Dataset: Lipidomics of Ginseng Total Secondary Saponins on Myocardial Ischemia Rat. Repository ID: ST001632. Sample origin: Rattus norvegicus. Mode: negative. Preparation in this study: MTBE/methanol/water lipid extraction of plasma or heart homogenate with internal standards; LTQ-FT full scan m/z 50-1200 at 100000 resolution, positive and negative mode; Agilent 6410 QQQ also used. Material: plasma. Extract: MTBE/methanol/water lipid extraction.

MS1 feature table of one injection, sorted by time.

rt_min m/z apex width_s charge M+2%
14.63 1190.285 3.2e3 7 1 93
14.64 985.798 4.6e3 9 1 -
14.64 858.712 2.6e3 7 - -
14.66 1011.815 3.0e3 5 - -
14.68 1016.809 5.3e3 14 1 -
14.70 600.391 2.8e3 9 - -
14.70 745.485 1.4e3 8 - -
14.72 792.495 1.8e3 22 - -
14.77 937.709 8.8e3 7 1 -
14.77 857.614 1.7e3 9 - -
14.79 990.744 5.8e3 8 1 -
14.79 898.581 2.6e3 22 - -
14.79 847.584 1.6e3 16 - -
14.81 947.737 8.9e3 8 1 22
14.85 973.753 6.0e3 10 1 -
14.85 963.724 3.1e3 8 - -
14.86 716.525 1.6e3 17 - -
14.92 717.583 1.3e4 10 1 -
14.92 897.720 1.8e3 8 - -
14.97 707.555 3.2e3 12 - -
15.03 923.737 8.0e3 7 1 -
15.03 760.515 2.4e3 11 - -
15.03 828.578 1.7e3 33 - -
15.05 940.727 9.7e3 9 1 -
15.05 913.708 5.6e3 7 1 -
15.05 418.293 1.4e3 5 - -
15.06 791.491 4.0e3 9 - -
15.08 828.555 3.0e3 7 - -
15.08 610.419 1.8e3 25 - -
15.10 1013.830 1.2e4 7 1 -
15.10 713.475 1.2e4 10 1 24
15.10 740.494 4.7e3 9 - -
15.10 904.576 3.9e3 10 - -
15.10 896.773 2.9e3 10 1 -
15.10 922.582 2.0e3 12 - -
15.10 855.662 1.4e3 31 - -
15.12 853.579 5.5e3 8 - -
15.12 939.646 1.9e3 7 - -
15.12 836.567 1.8e3 22 - -
15.12 899.585 1.7e3 5 - -
15.12 894.549 1.6e3 7 - -
15.16 939.724 4.8e3 14 - -
15.16 992.760 2.9e3 5 - -
15.16 844.565 1.6e3 8 - -
15.16 856.612 1.3e3 11 - -
15.17 966.743 7.0e3 14 1 -
15.17 805.581 2.3e3 12 - -
15.21 949.752 7.9e3 8 1 -
15.21 975.769 3.1e3 9 - -
15.23 916.727 4.0e3 12 1 -
15.25 899.737 1.3e4 9 1 -
15.30 716.525 1.8e3 28 - -
15.32 831.662 1.6e3 11 - -
15.34 976.837 1.2e4 9 1 -
15.34 922.580 2.5e3 5 - -
15.37 950.821 4.1e3 11 - -
15.37 924.806 3.1e3 5 - -
15.37 828.579 1.7e3 12 - -
15.37 951.767 1.7e3 16 - -
15.39 898.581 3.0e3 12 - -
15.39 951.680 1.3e3 7 - -
15.43 760.514 2.4e3 45 - -
15.45 951.824 2.6e3 8 - -
15.46 600.391 2.3e3 16 - -
15.46 925.755 2.2e3 7 - -
15.48 968.759 3.9e3 15 1 -
15.48 941.741 2.2e3 12 - -
15.50 781.462 1.9e3 13 - -
15.52 942.743 6.4e3 9 1 -
15.52 915.724 1.5e3 8 - -
15.54 939.645 3.2e3 17 - -
15.56 905.580 1.9e3 28 - -
15.57 827.563 1.1e4 19 1 -
15.61 740.494 1.3e4 15 1 -
15.61 828.555 4.7e3 19 1 -
15.61 940.647 2.4e3 10 - -
15.61 870.550 1.9e3 21 - -
15.63 853.579 7.0e3 21 - -
15.63 1119.910 3.8e3 10 1 -
15.63 744.423 1.9e3 16 - -
15.67 505.333 2.3e3 17 - -
15.67 418.293 1.2e3 13 - -
15.70 964.837 2.9e3 9 - -
15.74 918.743 9.6e3 9 1 -
15.74 893.718 2.0e3 4 - -
15.76 892.726 7.9e3 8 - -
15.76 891.724 6.9e3 9 - -
15.76 927.768 2.3e3 9 - -
15.77 944.759 2.8e3 9 - -
15.77 856.597 1.2e3 4 - -
15.87 851.566 2.0e3 22 - -
15.88 970.817 2.3e3 7 - -
15.90 970.774 2.3e3 10 - -
15.90 964.837 2.2e3 4 - -
15.92 1046.840 4.7e3 5 1 -
15.92 995.842 4.2e3 8 1 -
15.92 856.597 1.9e3 9 - -
15.94 968.824 7.3e3 9 1 -
15.94 942.807 4.9e3 5 1 -
15.94 922.583 2.3e3 16 - -
15.94 489.425 1.8e3 11 - -
16.03 745.485 1.6e3 25 - -
16.05 805.581 2.0e3 10 - -
16.07 744.423 2.4e3 38 - -
16.08 940.648 2.0e3 21 - -
16.08 871.585 1.3e3 5 - -
16.10 725.510 4.1e3 16 - -
16.12 954.852 7.6e3 9 1 -
16.12 928.836 3.9e3 10 1 -
16.14 1121.925 7.2e3 19 1 -
16.14 1004.868 4.9e3 9 1 -
16.14 791.491 3.2e3 24 - -
16.16 995.842 3.8e3 8 1 -
16.16 1047.844 2.7e3 10 - -
16.18 980.859 8.4e3 10 - -
16.18 969.826 4.2e3 10 - -
16.19 1095.910 7.3e3 10 1 -
16.19 992.868 3.0e3 7 - -
16.19 830.565 1.6e3 4 - -
16.19 979.826 1.6e3 19 - -
16.19 845.677 1.3e3 7 - -
16.21 952.836 1.2e4 9 1 -
16.23 956.822 3.8e3 10 - -
16.25 1069.892 3.2e3 9 - -
16.25 894.549 3.0e3 12 - -
16.30 920.759 3.5e3 10 - -
16.30 894.743 1.9e3 9 - -
16.32 946.773 1.4e3 10 - -
16.34 828.580 1.9e3 28 - -
16.39 954.853 3.7e3 11 - -
16.41 895.553 1.0e3 7 - -
16.43 951.680 1.6e3 17 - -
16.47 856.613 1.8e3 5 - -
16.47 837.570 1.5e3 10 - -
16.49 942.852 4.9e3 8 1 -
16.49 805.581 2.1e3 12 - -
16.50 1006.883 3.7e3 11 - -
16.50 1109.925 2.9e3 9 - -
16.52 992.866 2.6e3 5 - -
16.54 490.433 3.0e3 8 2 -
16.54 956.823 1.5e3 5 - -
16.56 970.839 1.4e4 10 1 27
16.56 997.858 1.2e4 10 1 27
16.56 1084.911 1.7e3 5 - -
16.58 1048.856 6.8e3 11 1 39
16.61 792.495 1.7e3 9 - -
16.61 716.524 1.7e3 20 - -
16.61 980.803 1.2e3 10 - -
16.65 568.363 3.3e3 33 - -
16.65 845.677 1.2e3 15 - -
16.67 828.582 1.1e3 15 - -
16.70 930.852 7.0e3 13 1 -
16.70 836.567 2.3e3 22 - -
16.70 886.555 2.2e3 24 - -
16.72 736.480 1.3e3 9 - -
16.76 904.835 3.0e3 8 - -
16.76 879.598 1.7e3 12 - -
16.76 713.453 8.9e2 10 - -
16.78 744.423 2.2e3 9 - -
16.78 884.520 9.3e2 10 - -
16.79 947.842 2.2e3 7 - -
16.79 601.394 1.5e3 13 - -
16.81 998.878 3.2e3 10 1 -
16.81 981.841 3.0e3 11 1 -
16.81 1006.884 2.2e3 7 - -
16.81 972.833 2.1e3 9 - -
16.81 855.580 1.6e3 9 - -
16.81 413.279 9.5e2 10 - -
16.85 994.883 1.4e4 12 1 26
16.85 997.857 6.9e3 12 1 -
16.85 1125.947 4.9e3 11 - -
16.85 1114.915 2.0e3 9 - -
16.85 836.566 1.7e3 12 - -
16.87 970.839 8.0e3 12 1 -
16.87 1048.855 4.3e3 11 1 -
16.89 1098.928 5.6e3 13 - -
16.90 505.333 1.9e3 12 - -
16.94 1097.926 7.9e3 12 - -
16.94 1099.932 2.1e3 8 - -
16.96 1097.892 1.3e3 8 - -
17.01 716.524 1.7e3 19 - -
17.05 930.852 3.2e3 9 1 -
17.05 858.680 2.4e3 26 - -
17.09 970.883 3.0e3 8 - -
17.12 957.871 4.5e3 11 - -
17.12 805.581 2.3e3 26 - -
17.14 918.852 3.7e3 11 1 -
17.14 944.867 2.2e3 8 - -
17.14 879.597 1.9e3 12 - -
17.14 736.481 1.7e3 15 - -
17.16 851.565 1.9e3 28 - -
17.16 805.410 1.2e3 7 - -
17.18 994.884 8.7e3 12 1 -
17.18 505.333 1.6e3 13 - -
17.18 837.570 1.4e3 8 - -
17.18 666.060 8.8e2 5 - -
17.20 744.423 1.4e3 14 - -
17.23 1008.899 3.4e3 9 - -
17.25 1111.940 5.8e3 12 - -
17.25 836.568 2.4e3 34 - -
17.36 828.571 2.7e3 7 - -
17.38 540.332 1.3e3 10 - -
17.40 870.549 1.9e3 13 - -
17.40 505.333 1.5e3 7 - -
17.41 922.839 1.6e3 12 - -
17.41 413.280 1.2e3 7 - -
17.45 958.883 6.0e3 12 1 -
17.45 949.857 2.5e3 7 - -
17.47 923.843 2.6e3 7 - -
17.47 740.475 1.3e3 12 - -
17.49 601.394 1.4e3 24 - -
17.56 828.570 2.5e3 9 - -
17.56 830.562 1.4e3 8 - -
17.60 1125.956 1.1e4 13 1 33
17.60 602.388 1.6e3 33 - -
17.63 805.411 2.3e3 38 - -
17.67 505.333 2.1e3 36 - -
17.69 781.463 2.5e3 15 - -
17.78 946.883 4.4e3 11 - -
17.83 947.886 1.9e3 9 - -
17.83 886.556 1.7e3 15 - -
17.85 932.867 5.3e3 10 1 -
17.85 745.483 1.5e3 11 - -
17.92 740.474 1.1e3 12 - -
17.94 747.566 2.0e3 10 - -
17.98 716.524 1.7e3 27 - -
18.00 760.515 2.2e3 17 - -
18.00 855.582 1.9e3 25 - -
18.09 860.696 1.6e3 20 - -
18.09 870.549 1.4e3 14 - -
18.13 886.554 1.8e3 15 - -
18.13 837.570 1.3e3 26 - -
18.20 960.899 3.9e3 9 1 -
18.20 744.423 2.2e3 8 - -
18.25 951.679 2.0e3 30 - -
18.25 602.387 1.6e3 27 - -
18.27 941.639 1.7e3 65 - -
18.29 555.304 9.9e2 5 - -
18.31 851.565 1.5e3 21 - -
18.42 895.551 1.4e3 12 - -
18.47 716.524 1.8e3 52 - -
18.56 960.899 3.0e3 8 - -
18.56 922.581 1.5e3 10 - -
18.60 717.478 2.0e3 20 - -
18.62 826.535 1.2e3 11 - -
18.64 760.514 1.7e3 23 - -
18.64 713.457 1.5e3 30 - -
18.65 898.580 1.7e3 20 - -
18.69 805.411 2.6e3 58 - -
18.71 713.504 8.4e2 8 - -
18.74 858.681 1.3e3 13 - -
18.78 505.333 2.7e3 42 - -
18.78 855.581 1.6e3 30 - -
18.84 744.423 1.4e3 8 - -
18.89 747.567 1.9e3 11 - -
18.93 858.678 1.4e3 8 - -
18.95 601.394 1.8e3 24 - -
18.96 555.304 1.6e3 12 - -
19.00 830.564 1.7e3 81 - -
19.02 966.664 2.3e3 16 - -
19.02 851.566 2.0e3 14 - -
19.04 886.555 2.7e3 16 - -
19.04 837.570 1.3e3 9 - -
19.07 713.455 1.5e3 16 - -
19.13 742.501 3.5e3 22 - -
19.16 781.463 1.4e3 7 - -
19.18 792.495 2.6e3 8 - -
19.18 898.580 1.6e3 16 - -
19.25 805.582 1.7e3 12 - -
19.27 941.641 1.8e3 10 - -
19.27 744.423 9.8e2 11 - -
19.29 836.568 2.5e3 42 - -
19.31 736.481 2.6e3 26 - -
19.33 830.563 1.3e3 25 - -
19.33 713.454 1.1e3 12 - -
19.38 747.566 1.8e3 14 - -
19.38 884.517 8.9e2 5 - -
19.40 418.293 2.1e3 58 - -
19.46 413.279 1.6e3 69 - -
19.49 855.582 1.7e3 26 - -
19.51 951.680 2.3e3 4 - -
19.51 966.664 1.8e3 7 - -
19.51 858.681 1.5e3 16 - -
19.55 744.423 1.4e3 10 - -
19.55 762.515 1.3e3 7 - -
19.66 898.583 1.3e3 9 - -
19.67 540.331 9.8e2 7 - -
19.73 851.565 1.9e3 16 - -
19.73 879.597 1.6e3 8 - -
19.75 505.333 2.3e3 50 - -
19.77 745.484 2.3e3 21 - -
19.77 716.524 1.6e3 49 - -
19.78 602.388 1.5e3 15 - -
19.78 744.425 1.3e3 17 - -
19.80 555.304 1.0e3 7 - -
19.84 941.639 2.0e3 12 - -
19.87 855.661 1.3e3 12 - -
19.91 760.515 1.8e3 38 - -
19.93 713.457 1.4e3 19 - -
20.04 601.393 1.4e3 13 - -
20.07 898.581 1.8e3 38 - -
20.07 884.516 1.3e3 9 - -
20.09 941.639 1.4e3 7 - -
20.13 792.495 2.8e3 23 - -
20.20 837.569 1.2e3 9 - -
20.22 713.458 1.4e3 8 - -
20.22 870.550 9.6e2 15 - -
20.29 747.566 1.7e3 19 - -
20.33 836.568 2.1e3 46 - -
20.33 413.279 1.3e3 19 - -
20.38 627.410 3.7e3 13 - -
20.38 951.680 1.6e3 13 - -
20.42 781.462 1.8e3 8 - -
20.44 941.640 1.7e3 15 - -
20.46 855.582 1.8e3 10 - -
20.46 555.304 1.8e3 9 - -
20.58 828.571 3.5e3 10 - -
20.58 851.565 1.9e3 15 - -
20.62 713.456 1.3e3 14 - -
20.69 870.548 1.1e3 12 - -
20.73 760.513 1.2e3 11 - -
20.73 837.570 1.1e3 5 - -
20.79 941.640 1.5e3 16 - -
20.79 723.475 9.8e2 13 - -
20.80 418.795 9.7e2 9 - -
20.86 886.555 1.6e3 5 - -
20.88 505.333 2.4e3 36 - -
20.99 851.564 1.6e3 26 - -
21.00 716.523 1.6e3 12 - -
21.04 894.547 2.6e3 9 - -
21.08 826.537 1.1e3 4 - -
21.10 745.484 2.2e3 24 - -
21.11 747.566 2.0e3 34 - -
21.11 540.331 9.8e2 10 - -
21.13 717.478 1.5e3 8 - -
21.15 602.388 1.4e3 7 - -
21.17 830.563 1.7e3 25 - -
21.20 568.363 2.3e3 55 - -
21.22 836.567 2.1e3 19 - -
21.26 951.679 2.8e3 34 - -
21.28 828.571 3.4e3 55 - -
21.30 855.582 2.3e3 14 - -
21.30 879.596 1.8e3 9 - -
21.31 942.645 1.3e3 9 - -
21.35 747.567 2.1e3 12 - -
21.37 941.639 1.9e3 13 - -
21.37 884.518 1.9e3 12 - -
21.37 792.494 1.6e3 16 - -
21.39 855.660 1.1e3 12 - -
21.40 878.593 2.7e3 67 - -
21.42 852.578 2.3e3 16 - -
21.46 716.525 2.1e3 14 - -
21.48 837.570 1.6e3 60 - -
21.48 898.579 1.3e3 9 - -
21.50 886.555 2.4e3 9 - -
21.50 666.060 1.6e3 27 - -
21.50 760.514 1.4e3 26 - -
21.53 905.579 2.7e3 58 - -
21.55 418.293 1.9e3 30 - -
21.61 601.394 1.7e3 33 - -
21.61 805.581 1.5e3 7 - -
21.64 805.411 1.8e3 30 - -
21.64 540.332 1.1e3 10 - -
21.70 760.514 1.3e3 5 - -
21.71 851.565 1.5e3 9 - -
21.77 967.668 1.9e3 10 - -
21.88 852.578 1.0e3 4 - -
21.90 602.388 1.5e3 5 - -
21.90 760.515 1.5e3 10 - -
21.92 884.519 1.7e3 7 - -
22.02 966.663 1.7e3 12 - -
22.04 505.333 2.2e3 22 - -
22.06 736.481 1.7e3 11 - -
22.06 792.494 1.0e3 9 - -
22.10 781.461 1.9e3 7 - -
22.15 716.524 2.1e3 28 - -
22.19 922.583 1.0e3 10 - -
22.21 905.579 2.1e3 19 - -
22.26 886.554 1.2e3 10 - -
22.30 941.640 1.9e3 24 - -
22.30 830.563 1.6e3 66 - -
22.30 760.514 1.2e3 7 - -
22.35 792.495 1.9e3 25 - -
22.35 911.537 1.5e3 15 - -
22.39 805.581 1.5e3 8 - -
22.41 837.570 1.5e3 36 - -
22.43 413.279 1.1e3 7 - -
22.50 781.461 1.7e3 10 - -
22.52 855.582 1.9e3 15 - -
22.52 713.457 1.4e3 14 - -
22.53 716.524 1.4e3 9 - -
22.55 717.477 2.0e3 14 - -
22.63 966.663 1.8e3 10 - -
22.66 941.640 1.6e3 12 - -
22.68 555.304 1.7e3 26 - -
22.72 716.525 1.8e3 8 - -
22.72 601.394 1.5e3 13 - -
22.75 723.479 1.0e3 17 - -
22.86 859.694 1.4e3 7 - -
22.90 716.525 1.5e3 4 - -
